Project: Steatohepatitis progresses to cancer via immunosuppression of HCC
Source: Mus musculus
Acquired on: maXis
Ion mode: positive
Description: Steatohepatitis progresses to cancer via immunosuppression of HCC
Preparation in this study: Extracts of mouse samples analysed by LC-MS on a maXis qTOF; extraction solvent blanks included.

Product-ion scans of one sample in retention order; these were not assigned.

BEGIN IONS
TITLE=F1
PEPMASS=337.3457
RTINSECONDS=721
95.086 25
97.104 24
109.099 24
125.026 19
135.117 13
169.011 21
179.105 16
187.066 13
203.014 30
247.205 24
247.792 10
253.038 13
255.158 13
268.091 13
298.302 16
318.288 18
319.287 19
319.335 15
331.874 17
335.205 10
335.750 18
337.345 100
END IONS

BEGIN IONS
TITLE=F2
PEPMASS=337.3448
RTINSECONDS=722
95.089 11
97.065 20
147.087 21
160.040 20
182.943 20
196.864 16
219.865 21
244.055 21
257.099 25
267.266 16
268.267 18
294.899 12
298.308 21
316.998 17
317.161 14
335.188 26
337.340 100
END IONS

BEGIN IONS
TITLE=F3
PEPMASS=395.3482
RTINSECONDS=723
122.048 14
130.997 13
167.063 8
219.050 7
339.118 7
348.248 9
351.176 8
375.208 13
383.748 7
392.815 13
393.203 11
393.237 10
395.348 100
END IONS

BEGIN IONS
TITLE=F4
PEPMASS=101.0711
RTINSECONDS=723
100.077 12
101.026 9
101.072 100
101.108 6
END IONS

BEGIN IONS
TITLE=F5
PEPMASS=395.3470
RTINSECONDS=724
144.004 10
147.907 14
164.150 9
168.034 10
180.138 11
201.146 6
211.078 7
218.072 8
253.231 10
302.783 7
321.797 6
347.191 7
385.792 7
393.256 8
395.347 100
END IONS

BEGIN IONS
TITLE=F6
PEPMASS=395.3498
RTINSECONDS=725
115.966 10
142.117 12
207.056 11
226.963 12
249.107 7
310.806 8
326.007 5
349.175 5
364.790 10
365.182 6
385.745 13
392.949 7
393.211 17
395.348 100
END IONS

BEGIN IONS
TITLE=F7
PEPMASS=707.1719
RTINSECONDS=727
184.075 8
224.059 6
285.006 7
285.995 5
287.013 10
297.083 6
299.060 8
357.066 14
361.030 8
371.100 14
372.105 6
374.097 6
383.135 8
439.202 12
447.116 9
496.269 7
663.460 8
704.530 6
704.568 7
705.469 11
705.534 9
707.169 100
END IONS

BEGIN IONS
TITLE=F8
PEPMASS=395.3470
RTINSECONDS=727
113.950 5
115.969 6
155.020 5
184.173 5
184.890 6
194.832 7
216.126 4
226.946 3
231.089 5
294.170 3
345.107 3
346.791 6
352.836 4
353.954 8
369.836 5
379.322 4
384.253 8
391.426 3
393.305 4
395.349 100
END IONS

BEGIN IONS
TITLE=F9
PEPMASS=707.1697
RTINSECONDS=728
87.044 7
135.103 5
204.093 5
227.021 6
287.013 9
297.018 6
299.050 6
356.067 8
358.063 8
359.025 6
360.036 6
372.099 9
372.120 9
373.088 6
447.298 7
509.407 5
567.558 6
703.551 7
704.556 9
705.544 8
705.612 7
707.170 100
END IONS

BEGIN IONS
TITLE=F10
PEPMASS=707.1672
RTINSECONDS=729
184.067 6
225.046 6
233.001 5
251.284 6
282.289 6
289.109 5
299.081 6
313.265 6
356.063 7
465.121 6
495.269 6
551.325 10
566.550 10
603.236 6
643.534 8
663.432 12
700.258 8
703.530 7
704.260 6
704.521 12
704.576 8
707.168 100
END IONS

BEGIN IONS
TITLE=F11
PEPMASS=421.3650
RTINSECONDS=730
85.105 11
95.089 8
141.068 11
143.003 10
148.977 8
213.017 9
265.246 9
274.036 7
276.870 9
278.143 6
282.139 12
284.823 9
337.272 9
354.808 9
358.197 11
378.345 9
378.822 7
379.030 8
400.288 11
419.220 19
419.352 9
421.364 100
END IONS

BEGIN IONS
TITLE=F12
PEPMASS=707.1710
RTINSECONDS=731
163.954 11
184.072 15
186.122 10
224.061 11
269.973 10
270.978 10
299.057 18
313.275 14
355.069 12
488.350 11
499.862 13
566.553 17
567.556 20
608.391 10
626.331 11
663.458 16
685.581 11
704.462 13
704.517 10
705.427 12
705.647 11
707.167 100
END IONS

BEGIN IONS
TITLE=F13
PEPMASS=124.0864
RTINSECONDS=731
123.054 2
123.090 14
123.963 2
124.039 16
124.086 100
END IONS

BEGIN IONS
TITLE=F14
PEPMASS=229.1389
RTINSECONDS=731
114.072 8
119.973 5
126.056 12
150.067 11
159.005 9
163.965 7
184.889 6
186.984 5
189.113 7
204.985 9
227.226 10
229.141 100
END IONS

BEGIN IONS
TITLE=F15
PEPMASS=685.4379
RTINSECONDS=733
118.094 3
140.081 4
148.004 3
156.134 3
184.072 6
206.202 3
264.283 4
362.933 3
371.099 4
371.259 3
379.250 3
467.446 3
543.710 3
547.477 4
665.454 4
671.472 3
682.428 4
682.552 4
683.395 3
683.475 5
683.547 9
685.432 100
END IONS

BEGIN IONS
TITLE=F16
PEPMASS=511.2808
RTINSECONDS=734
81.031 6
81.073 7
137.099 7
142.937 100
154.089 6
203.067 6
235.169 6
256.260 6
283.228 5
324.278 7
334.349 7
459.370 6
463.109 7
493.352 11
493.565 6
508.531 14
508.584 26
509.345 7
509.397 5
509.550 10
509.583 14
511.275 11
END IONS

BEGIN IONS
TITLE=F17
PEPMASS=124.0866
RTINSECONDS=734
115.969 2
124.087 100
END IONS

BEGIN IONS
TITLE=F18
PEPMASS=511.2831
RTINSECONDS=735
123.111 5
142.029 9
142.910 5
142.937 100
144.936 8
160.948 9
201.085 8
217.036 6
231.197 6
256.271 13
283.262 8
285.266 6
357.282 9
365.078 6
403.286 7
467.409 7
467.838 8
480.849 7
508.358 6
508.546 17
509.352 6
509.587 8
END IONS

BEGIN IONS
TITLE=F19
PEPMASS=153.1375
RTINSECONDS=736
124.089 11
153.137 100
END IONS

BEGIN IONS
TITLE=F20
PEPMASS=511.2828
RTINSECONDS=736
81.067 6
119.083 6
123.116 6
142.025 7
142.938 100
144.946 10
151.150 7
160.950 8
192.104 7
215.188 8
227.177 8
256.263 11
283.261 8
319.263 8
356.233 8
368.191 7
376.439 7
508.542 21
508.579 24
509.226 13
509.399 11
511.281 17
END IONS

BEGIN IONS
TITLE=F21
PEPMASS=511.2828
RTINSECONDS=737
141.089 4
142.022 6
142.938 100
319.261 6
391.007 5
472.866 7
508.406 5
508.534 10
508.580 27
509.579 7
END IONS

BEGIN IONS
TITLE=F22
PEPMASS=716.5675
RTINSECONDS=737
109.101 15
144.070 12
170.961 10
184.070 34
216.973 12
252.269 29
253.266 11
264.271 100
265.271 44
266.278 12
282.280 12
283.282 21
339.289 13
381.031 10
518.496 36
519.505 10
536.503 47
537.500 21
698.567 71
699.559 33
713.587 12
714.437 13
END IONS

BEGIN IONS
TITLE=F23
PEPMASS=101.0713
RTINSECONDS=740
98.008 6
101.072 100
END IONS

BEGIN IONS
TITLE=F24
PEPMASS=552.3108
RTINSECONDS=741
98.109 11
111.118 9
136.062 10
142.939 100
157.132 9
171.061 9
190.923 10
196.006 9
231.210 11
270.890 12
287.137 9
379.246 9
402.224 12
404.407 11
507.364 11
511.284 76
512.278 19
529.290 23
536.996 9
549.335 10
549.478 14
550.606 10
END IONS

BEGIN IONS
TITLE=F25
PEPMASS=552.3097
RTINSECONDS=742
95.012 4
125.127 5
135.118 4
142.938 100
160.948 17
161.115 5
170.921 8
200.879 5
279.282 5
298.205 4
338.320 5
475.501 5
511.241 8
511.292 53
512.285 15
529.290 14
530.296 13
530.574 5
531.305 4
549.349 5
549.385 5
550.627 17
END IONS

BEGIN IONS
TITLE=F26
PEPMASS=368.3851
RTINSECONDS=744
144.141 14
155.019 7
186.185 8
193.190 7
205.011 6
231.212 8
251.164 7
252.878 4
309.930 4
313.270 6
320.874 6
329.098 7
366.138 6
366.334 4
366.369 8
368.386 100
END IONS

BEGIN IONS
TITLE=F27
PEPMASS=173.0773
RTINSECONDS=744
130.048 12
154.070 8
173.076 100
END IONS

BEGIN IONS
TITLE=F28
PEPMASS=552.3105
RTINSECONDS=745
83.089 7
95.088 5
97.102 5
142.938 100
193.137 6
219.190 5
237.107 6
240.099 7
255.231 6
256.976 7
332.036 8
345.351 5
357.050 6
407.191 7
456.104 6
511.287 76
512.265 10
513.283 6
529.297 15
531.430 7
549.382 12
550.619 14
END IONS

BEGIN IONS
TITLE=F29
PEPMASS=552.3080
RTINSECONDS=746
102.968 5
140.986 5
142.871 7
142.937 100
143.937 6
149.135 7
160.950 15
171.017 5
226.952 5
257.256 6
285.265 6
317.221 6
511.282 38
512.298 7
513.282 11
514.291 7
529.302 13
548.828 5
549.384 7
549.531 9
550.394 9
550.628 7
END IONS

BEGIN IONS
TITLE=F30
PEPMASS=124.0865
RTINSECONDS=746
93.124 2
124.086 100
END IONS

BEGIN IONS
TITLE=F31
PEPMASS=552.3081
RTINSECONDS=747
142.936 100
144.940 6
160.948 9
218.096 5
263.063 4
369.338 4
511.277 49
512.282 12
513.288 4
529.279 6
530.312 5
549.367 5
550.487 4
550.624 10
END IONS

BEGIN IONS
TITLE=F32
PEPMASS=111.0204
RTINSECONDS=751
87.108 8
88.005 53
88.049 12
97.009 100
100.015 51
106.015 91
106.125 8
107.013 22
109.017 53
END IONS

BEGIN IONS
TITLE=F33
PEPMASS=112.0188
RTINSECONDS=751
89.000 13
97.010 100
98.011 17
100.014 23
106.012 53
107.013 10
108.011 10
109.017 42
110.016 7
END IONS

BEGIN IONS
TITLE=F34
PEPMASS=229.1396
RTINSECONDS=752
141.984 6
149.090 7
163.962 9
189.121 10
190.093 10
190.901 7
229.142 100
END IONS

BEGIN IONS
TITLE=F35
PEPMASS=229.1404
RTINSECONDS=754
83.087 4
117.963 3
119.972 2
125.071 4
145.957 7
161.002 5
162.004 2
181.974 4
184.889 2
188.986 5
190.122 6
211.996 2
229.139 100
END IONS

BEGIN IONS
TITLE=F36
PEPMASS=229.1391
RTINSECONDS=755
119.981 5
128.080 5
132.992 7
145.029 12
145.955 5
149.076 7
162.046 5
163.962 15
166.061 5
166.871 4
166.913 7
172.092 4
184.886 6
185.026 9
190.884 9
211.125 6
229.138 100
END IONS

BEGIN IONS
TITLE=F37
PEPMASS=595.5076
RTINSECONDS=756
127.115 5
139.110 6
142.936 68
144.935 4
175.143 4
271.180 4
284.805 5
288.175 4
322.341 4
339.148 4
339.284 4
401.345 5
451.403 5
511.286 40
512.283 10
513.286 6
529.292 7
574.535 4
575.525 5
593.397 4
593.664 5
595.506 100
END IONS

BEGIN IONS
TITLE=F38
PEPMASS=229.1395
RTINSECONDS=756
124.089 7
148.009 6
150.064 11
150.101 10
181.970 7
183.969 9
184.887 13
189.103 5
214.106 4
229.141 100
END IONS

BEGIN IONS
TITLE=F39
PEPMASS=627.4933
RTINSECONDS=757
149.097 5
205.115 5
227.762 5
247.163 8
266.249 6
288.099 5
290.183 5
316.242 4
318.208 10
346.242 8
353.263 5
359.232 5
369.362 5
609.489 13
610.489 8
611.496 5
624.280 6
625.412 11
625.479 100
625.550 5
627.492 81
END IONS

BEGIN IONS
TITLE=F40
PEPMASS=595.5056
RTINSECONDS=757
142.938 52
144.934 7
160.949 8
187.041 4
204.144 4
289.161 4
496.337 4
497.298 5
511.206 6
511.282 37
512.280 9
513.285 10
529.221 4
529.294 8
560.583 10
574.561 4
575.537 5
593.351 4
593.407 9
593.482 5
593.613 6
595.506 100
END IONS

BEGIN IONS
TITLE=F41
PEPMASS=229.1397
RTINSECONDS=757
95.088 4
145.954 11
149.051 6
161.085 7
182.112 4
184.888 7
188.909 7
189.111 10
190.093 9
211.144 6
229.140 100
END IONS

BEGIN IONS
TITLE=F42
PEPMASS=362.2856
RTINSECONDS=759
106.065 100
107.067 6
153.018 7
206.113 6
226.947 6
291.261 7
295.951 8
328.239 8
360.370 8
END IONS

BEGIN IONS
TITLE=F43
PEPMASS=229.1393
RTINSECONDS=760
90.976 7
131.086 8
144.024 11
147.075 8
148.084 4
161.997 6
181.983 5
184.889 15
212.122 7
213.149 7
229.140 100
END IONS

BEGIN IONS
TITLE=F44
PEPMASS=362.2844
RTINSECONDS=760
80.947 10
106.066 100
149.115 9
149.134 10
159.009 9
161.133 13
196.989 9
231.019 11
247.025 6
328.241 10
328.296 6
330.215 7
360.253 6
362.289 8
END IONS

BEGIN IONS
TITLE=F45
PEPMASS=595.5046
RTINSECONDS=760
133.078 3
142.938 69
247.048 4
282.311 4
284.093 4
319.272 4
325.256 3
373.318 3
409.823 4
429.331 3
446.404 3
464.526 5
495.412 3
511.287 16
512.282 14
513.288 6
514.286 3
525.606 3
529.280 5
593.371 6
593.511 5
595.505 100
END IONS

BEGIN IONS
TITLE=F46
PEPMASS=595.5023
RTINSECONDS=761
84.092 2
97.104 3
125.084 2
126.048 2
126.134 2
142.937 32
160.948 3
220.216 2
266.290 4
330.347 4
337.338 2
495.352 3
511.284 17
512.272 5
512.304 4
529.291 7
551.545 2
562.534 3
578.614 2
593.515 3
593.707 4
595.504 100
END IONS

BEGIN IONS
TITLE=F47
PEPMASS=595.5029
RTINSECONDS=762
118.067 3
142.937 22
144.944 4
181.028 4
243.213 3
264.261 3
265.223 3
360.209 4
435.882 4
511.280 32
512.270 6
512.297 5
513.278 6
529.284 11
546.626 4
549.357 4
571.714 4
574.540 5
591.359 4
593.470 5
593.521 5
595.506 100
END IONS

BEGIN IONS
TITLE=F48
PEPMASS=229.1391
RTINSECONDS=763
90.976 7
119.964 4
120.967 9
146.896 9
149.071 10
169.064 9
185.889 7
188.915 7
189.114 5
211.130 9
229.141 100
END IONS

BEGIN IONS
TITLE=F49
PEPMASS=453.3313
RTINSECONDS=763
85.103 7
163.126 8
187.035 78
200.200 7
205.039 7
226.961 12
241.132 7
255.033 7
279.162 10
284.809 5
298.164 10
303.812 8
347.290 7
388.767 6
409.338 8
436.356 7
451.251 7
451.324 5
453.328 100
END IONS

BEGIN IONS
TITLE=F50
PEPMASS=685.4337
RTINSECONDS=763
83.084 4
107.069 5
120.968 3
132.101 5
175.131 5
184.071 5
210.995 4
216.184 5
305.184 3
325.202 5
330.268 4
374.143 3
451.209 7
585.446 3
627.486 4
665.462 8
667.200 4
682.544 5
683.488 9
683.532 12
683.560 11
685.437 100
END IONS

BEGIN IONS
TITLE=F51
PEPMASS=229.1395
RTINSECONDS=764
82.033 8
148.087 6
150.066 6
163.965 15
188.978 6
208.908 7
211.068 8
213.061 5
229.141 100
END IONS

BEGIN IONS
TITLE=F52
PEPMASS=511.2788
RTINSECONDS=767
142.938 100
143.940 5
160.949 5
265.153 4
360.108 5
508.582 41
509.576 9
511.284 37
END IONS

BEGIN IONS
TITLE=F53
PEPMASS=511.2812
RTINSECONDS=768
142.937 100
508.577 37
509.581 20
511.283 18
END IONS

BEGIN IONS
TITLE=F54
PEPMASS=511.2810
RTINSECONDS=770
125.131 4
134.103 5
142.939 100
143.934 5
144.937 7
149.136 5
150.979 5
160.949 8
200.203 5
340.293 4
508.581 62
509.368 6
509.401 5
509.496 6
509.584 40
511.283 28
END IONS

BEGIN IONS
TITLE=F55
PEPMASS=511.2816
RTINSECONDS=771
142.939 100
144.930 7
145.102 6
160.948 14
187.163 5
285.815 6
344.880 5
347.146 5
387.736 5
491.438 4
506.407 4
508.542 25
508.582 65
509.311 5
509.343 5
509.578 38
511.276 27
END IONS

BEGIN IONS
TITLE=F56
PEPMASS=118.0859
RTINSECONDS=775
76.932 11
118.085 100
END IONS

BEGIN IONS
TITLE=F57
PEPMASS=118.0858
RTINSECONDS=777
100.039 10
118.086 100
END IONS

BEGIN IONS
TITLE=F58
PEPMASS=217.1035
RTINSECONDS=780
85.042 9
151.937 5
153.917 8
175.120 10
189.086 8
217.102 100
END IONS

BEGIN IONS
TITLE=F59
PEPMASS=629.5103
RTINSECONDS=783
137.133 5
149.127 5
190.899 7
233.932 5
266.282 7
267.134 6
301.163 6
308.260 5
324.202 5
354.949 6
415.045 5
446.103 7
609.499 7
611.491 7
612.498 5
625.549 5
626.487 14
627.298 6
627.433 23
627.496 100
627.753 5
629.513 94
END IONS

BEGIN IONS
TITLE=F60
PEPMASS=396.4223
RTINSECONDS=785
130.104 9
162.993 5
172.166 5
173.172 4
182.053 4
190.901 3
192.034 6
215.180 6
226.948 4
230.887 5
253.126 6
271.147 4
285.101 4
285.280 4
308.252 5
354.722 4
361.147 5
371.110 4
376.743 7
389.119 5
394.171 5
396.419 100
END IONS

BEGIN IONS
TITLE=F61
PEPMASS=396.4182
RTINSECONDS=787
77.007 4
90.977 5
115.964 7
121.057 3
144.133 4
158.963 3
173.052 3
182.030 3
187.148 3
200.084 5
216.014 4
226.951 6
231.757 3
241.930 3
273.187 6
308.111 3
342.108 4
354.789 4
369.130 4
376.273 3
394.242 11
396.419 100
END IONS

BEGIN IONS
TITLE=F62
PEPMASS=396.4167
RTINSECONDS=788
90.976 4
144.134 2
162.905 3
184.888 4
201.201 7
221.022 5
223.100 5
226.951 4
228.232 5
256.070 4
265.089 7
284.814 10
312.954 4
325.114 3
341.093 5
343.085 3
352.794 4
355.104 3
391.707 6
394.282 4
394.410 6
396.421 100
END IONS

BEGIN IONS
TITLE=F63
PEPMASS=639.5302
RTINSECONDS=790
111.119 6
121.100 9
145.028 7
145.058 7
169.201 7
174.071 8
192.077 8
251.129 7
282.310 6
319.218 7
338.198 11
471.346 35
472.332 8
473.373 10
527.478 8
545.481 9
578.504 10
590.540 9
619.463 9
636.498 13
637.507 53
639.529 100
END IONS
